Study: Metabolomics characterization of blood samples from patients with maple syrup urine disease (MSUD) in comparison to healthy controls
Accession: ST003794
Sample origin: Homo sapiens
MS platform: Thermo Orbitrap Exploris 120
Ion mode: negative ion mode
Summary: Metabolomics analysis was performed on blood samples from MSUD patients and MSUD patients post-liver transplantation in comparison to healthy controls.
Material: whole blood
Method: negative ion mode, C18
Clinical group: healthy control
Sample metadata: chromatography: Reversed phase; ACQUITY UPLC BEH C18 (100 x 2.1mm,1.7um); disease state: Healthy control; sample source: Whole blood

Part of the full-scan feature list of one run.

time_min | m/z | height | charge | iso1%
0.49 | 394.930 | 1.4e6 | - | -
0.49 | 209.004 | 1.3e6 | - | -
0.49 | 492.907 | 1.1e6 | - | -
0.49 | 396.888 | 1.1e6 | - | -
0.49 | 426.878 | 1.1e6 | - | -
0.49 | 508.881 | 1.1e6 | - | -
0.49 | 502.936 | 1.1e6 | - | -
0.49 | 298.911 | 9.7e5 | - | -
0.49 | 412.901 | 9.1e5 | - | -
0.49 | 530.989 | 9.0e5 | - | -
0.49 | 314.885 | 8.6e5 | - | -
0.49 | 546.964 | 8.5e5 | - | -
0.49 | 380.914 | 7.9e5 | - | -
0.50 | 156.991 | 3.9e7 | 1 | 4
0.50 | 171.027 | 1.3e7 | 1 | 5
0.50 | 142.975 | 1.3e7 | 1 | 3
0.50 | 187.001 | 5.9e6 | 1 | 9
0.50 | 352.945 | 3.5e6 | 1 | 10
0.50 | 88.040 | 2.1e6 | - | -
0.50 | 172.986 | 2.0e6 | - | -
0.50 | 338.929 | 1.9e6 | - | -
0.50 | 450.922 | 1.6e6 | - | -
0.50 | 254.968 | 1.6e6 | 1 | 7
0.50 | 227.065 | 1.3e6 | - | -
0.50 | 162.957 | 1.3e6 | - | -
0.50 | 146.983 | 1.2e6 | - | -
0.50 | 532.925 | 1.2e6 | - | -
0.50 | 186.017 | 9.0e5 | - | -
0.50 | 243.039 | 9.0e5 | - | -
0.50 | 518.909 | 8.9e5 | - | -
0.50 | 436.906 | 8.5e5 | - | -
0.50 | 89.024 | 4.3e7 | 1 | 4
0.50 | 201.038 | 6.6e6 | - | -
0.50 | 217.012 | 4.4e6 | - | -
0.50 | 145.062 | 3.8e6 | - | -
0.50 | 200.054 | 1.3e6 | - | -
0.50 | 709.039 | 1.1e6 | - | -
0.51 | 89.024 | 3.9e7 | 1 | 4
0.51 | 305.069 | 7.4e6 | 2 | 19
0.51 | 611.145 | 3.7e6 | 1 | 21
0.51 | 649.101 | 3.2e6 | 1 | 19
0.51 | 118.051 | 2.4e6 | - | -
0.51 | 101.024 | 1.8e6 | - | -
0.51 | 161.046 | 1.6e6 | - | -
0.51 | 687.056 | 1.5e6 | 1 | 27
0.51 | 671.083 | 1.4e6 | - | -
0.51 | 633.127 | 1.1e6 | - | -
0.51 | 269.088 | 1.6e7 | 1 | 10
0.51 | 179.056 | 1.4e7 | 1 | 7
0.51 | 181.072 | 3.1e6 | - | -
0.51 | 119.035 | 2.5e6 | - | -
0.51 | 343.995 | 2.4e6 | - | -
0.51 | 113.024 | 1.9e6 | - | -
0.51 | 239.077 | 1.9e6 | - | -
0.51 | 225.062 | 1.5e6 | - | -
0.51 | 298.114 | 8.6e5 | - | -
0.51 | 174.088 | 7.9e5 | - | -
0.51 | 87.009 | 3.0e6 | - | -
0.52 | 71.014 | 6.3e6 | - | -
0.52 | 87.009 | 1.4e7 | 1 | 3
0.52 | 267.072 | 5.3e6 | - | -
0.52 | 308.099 | 3.1e6 | - | -
0.52 | 310.114 | 2.2e6 | - | -
0.52 | 199.022 | 2.0e6 | - | -
0.53 | 347.040 | 5.9e7 | 1 | 11
0.53 | 384.996 | 1.1e7 | 1 | 12
0.53 | 154.062 | 7.2e6 | 1 | 6
0.53 | 128.035 | 6.1e6 | 1 | 6
0.53 | 369.022 | 3.8e6 | - | -
0.53 | 420.973 | 1.9e6 | - | -
0.53 | 482.973 | 1.3e6 | - | -
0.53 | 466.999 | 1.3e6 | - | -
0.53 | 458.928 | 1.1e6 | - | -
0.53 | 442.954 | 1.1e6 | - | -
0.53 | 404.999 | 1.1e6 | 1 | 16
0.53 | 695.087 | 8.1e5 | - | -
0.53 | 422.970 | 8.0e5 | - | -
0.53 | 167.021 | 2.1e7 | 1 | 5
0.53 | 88.040 | 7.0e6 | 1 | 3
0.53 | 130.062 | 5.0e6 | - | -
0.53 | 505.989 | 3.4e6 | 1 | 13
0.53 | 290.088 | 2.8e6 | 1 | 13
0.53 | 103.040 | 2.6e6 | 1 | 7
0.53 | 377.086 | 2.5e6 | 1 | 12
0.53 | 228.039 | 1.1e6 | - | -
0.53 | 543.945 | 1.0e6 | - | -
0.53 | 212.065 | 9.0e5 | - | -
0.53 | 203.995 | 8.1e5 | - | -
0.54 | 306.076 | 9.8e7 | 1 | 11
0.54 | 344.032 | 1.4e7 | - | -
0.54 | 199.038 | 1.3e7 | 1 | 7
0.54 | 256.059 | 8.1e6 | 1 | 9
0.54 | 426.022 | 8.0e6 | 1 | 11
0.54 | 328.059 | 6.3e6 | - | -
0.54 | 114.056 | 5.1e6 | - | -
0.54 | 263.475 | 3.4e6 | 2 | 16
0.54 | 134.895 | 2.3e6 | - | -
0.54 | 223.082 | 2.2e6 | 1 | 10
0.54 | 275.054 | 1.7e6 | - | -
0.54 | 417.965 | 1.2e6 | - | -
0.54 | 539.139 | 1.2e6 | - | -
0.54 | 116.929 | 1.1e6 | - | -
0.54 | 587.979 | 1.0e6 | - | -
0.54 | 401.991 | 1.0e6 | - | -
0.54 | 272.089 | 8.5e5 | - | -
0.54 | 280.450 | 8.1e5 | 2 | 40
0.54 | 201.026 | 7.4e6 | 1 | 8
0.54 | 346.056 | 6.3e6 | 1 | 11
0.54 | 187.010 | 2.6e6 | 1 | 13
0.54 | 158.939 | 2.2e6 | - | -
0.54 | 226.996 | 1.6e6 | - | -
0.54 | 463.978 | 1.4e6 | - | -
0.54 | 258.075 | 1.4e6 | - | -
0.54 | 197.032 | 1.2e6 | - | -
0.54 | 201.124 | 1.1e6 | - | -
0.54 | 288.120 | 9.2e5 | - | -
0.54 | 202.026 | 8.6e5 | 1 | 22
0.54 | 299.003 | 8.5e5 | - | -
0.55 | 92.928 | 2.1e6 | - | -
0.55 | 103.040 | 1.5e6 | - | -
0.55 | 176.981 | 1.0e6 | 1 | 10
0.55 | 310.114 | 2.0e6 | 1 | 9
0.55 | 253.093 | 1.5e6 | - | -
0.55 | 112.052 | 7.9e5 | - | -
0.56 | 116.072 | 4.9e6 | 1 | 6
0.56 | 94.925 | 1.5e6 | - | -
0.56 | 214.049 | 9.9e5 | 1 | 15
0.56 | 135.031 | 9.1e6 | 1 | 5
0.56 | 180.067 | 4.2e6 | 1 | 5
0.56 | 267.073 | 2.2e6 | 1 | 10
0.56 | 201.038 | 1.9e6 | 1 | 8
0.56 | 195.051 | 1.8e6 | - | -
0.56 | 296.135 | 1.2e6 | 1 | 13
0.56 | 238.994 | 8.5e5 | - | -
0.56 | 338.989 | 8.2e5 | - | -
0.57 | 92.928 | 2.5e6 | - | -
0.57 | 336.971 | 9.7e5 | - | -
0.57 | 141.017 | 2.3e7 | - | -
0.57 | 89.024 | 2.1e7 | - | -
0.57 | 264.952 | 1.7e6 | - | -
0.57 | 118.931 | 9.1e5 | - | -
0.58 | 89.024 | 2.2e7 | - | -
0.58 | 269.088 | 1.2e7 | 1 | 10
0.58 | 132.946 | 2.8e6 | - | -
0.58 | 110.899 | 1.9e6 | - | -
0.58 | 94.925 | 1.7e6 | - | -
0.58 | 130.944 | 1.2e6 | - | -
0.58 | 385.957 | 1.0e6 | - | -
0.58 | 223.020 | 9.4e5 | - | -
0.58 | 302.908 | 9.1e5 | - | -
0.58 | 116.972 | 3.1e6 | - | -
0.58 | 108.902 | 2.9e6 | - | -
0.58 | 195.051 | 2.3e6 | - | -
0.58 | 100.934 | 1.6e6 | - | -
0.58 | 118.970 | 1.0e6 | - | -
0.58 | 102.957 | 9.6e5 | - | -
0.58 | 187.042 | 8.8e5 | - | -
0.58 | 277.074 | 8.3e5 | - | -
0.59 | 89.024 | 2.1e7 | - | -
0.59 | 215.033 | 1.3e7 | 1 | 7
0.59 | 348.001 | 2.5e6 | - | -
0.59 | 96.970 | 1.8e6 | - | -
0.59 | 134.943 | 8.2e5 | - | -
0.60 | 195.051 | 2.3e6 | 1 | 7
0.60 | 158.989 | 1.3e6 | - | -
0.60 | 130.087 | 4.0e6 | - | -
0.61 | 89.024 | 1.5e7 | - | -
0.64 | 158.939 | 7.9e5 | - | -
0.64 | 367.105 | 7.9e5 | 1 | 13
0.65 | 145.963 | 2.9e6 | - | -
0.65 | 116.072 | 1.5e6 | - | -
0.65 | 130.087 | 4.6e6 | 1 | 7
0.65 | 235.974 | 3.1e6 | - | -
0.66 | 135.031 | 2.9e6 | - | -
0.66 | 180.067 | 2.6e6 | 1 | 9
0.66 | 116.929 | 1.1e6 | - | -
0.67 | 130.087 | 4.6e6 | 1 | 7
0.68 | 145.963 | 2.9e6 | - | -
0.68 | 126.965 | 8.8e5 | - | -
0.68 | 130.087 | 4.6e6 | - | -
0.68 | 160.936 | 1.8e6 | - | -
0.69 | 134.895 | 2.0e6 | - | -
0.69 | 235.974 | 4.9e6 | - | -
0.69 | 116.929 | 4.1e6 | - | -
0.69 | 177.968 | 9.3e5 | - | -
0.69 | 80.917 | 8.4e5 | - | -
0.70 | 201.026 | 1.6e6 | - | -
0.72 | 145.963 | 2.9e6 | - | -
0.72 | 234.976 | 4.3e6 | - | -
0.72 | 126.965 | 8.7e5 | - | -
0.73 | 235.974 | 5.5e6 | - | -
0.73 | 116.929 | 4.1e6 | - | -
0.74 | 134.895 | 1.0e6 | - | -
0.74 | 145.963 | 2.8e6 | - | -
0.74 | 160.936 | 1.5e6 | - | -
0.74 | 78.919 | 8.1e5 | - | -
0.75 | 216.854 | 8.8e5 | - | -
0.76 | 235.974 | 5.4e6 | - | -
0.78 | 116.929 | 3.9e6 | 1 | 0
0.78 | 126.965 | 8.9e5 | - | -
